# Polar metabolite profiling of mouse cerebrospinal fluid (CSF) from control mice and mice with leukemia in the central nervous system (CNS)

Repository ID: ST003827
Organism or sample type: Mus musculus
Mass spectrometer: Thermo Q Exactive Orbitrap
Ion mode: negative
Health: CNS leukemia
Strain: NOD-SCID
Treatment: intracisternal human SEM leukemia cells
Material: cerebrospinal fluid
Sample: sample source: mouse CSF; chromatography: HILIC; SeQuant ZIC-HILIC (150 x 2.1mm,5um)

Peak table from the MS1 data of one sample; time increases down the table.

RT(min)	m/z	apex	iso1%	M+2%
6.08	179.056	6.7e5	-	-
6.08	84.332	4.9e5	-	-
6.10	348.012	4.7e5	-	-
6.10	395.181	2.1e6	-	-
6.10	307.004	1.2e6	-	-
6.10	226.018	1.1e6	-	-
6.10	588.040	8.8e5	-	-
6.10	89.002	8.2e5	-	-
6.10	256.974	6.5e5	-	-
6.10	199.991	6.0e5	-	-
6.13	115.004	1.0e6	-	-
6.13	586.993	1.0e6	-	-
6.13	199.025	9.9e5	-	-
6.13	235.046	9.0e5	-	-
6.13	171.030	7.2e5	-	-
6.13	168.013	6.7e5	-	-
6.13	394.878	5.3e5	-	-
6.13	211.025	5.3e5	-	-
6.13	228.979	5.1e5	-	-
6.13	277.018	4.9e5	-	-
6.16	153.992	1.8e6	-	-
6.16	761.970	6.1e5	-	-
6.16	259.969	4.5e5	-	-
6.18	245.016	3.6e6	-	-
6.18	316.041	2.0e6	-	-
6.18	136.040	1.5e6	-	-
6.18	257.996	1.4e6	-	-
6.18	321.064	1.2e6	-	-
6.18	85.030	9.8e5	-	-
6.18	229.959	8.2e5	-	-
6.18	201.088	8.0e5	-	-
6.18	303.054	7.7e5	-	-
6.18	201.058	7.0e5	-	-
6.18	120.999	6.4e5	-	-
6.18	213.982	5.5e5	-	-
6.21	100.040	2.5e6	-	-
6.21	217.020	1.5e6	-	-
6.21	127.004	1.0e6	-	-
6.21	154.996	9.9e5	-	-
6.21	247.046	7.9e5	-	-
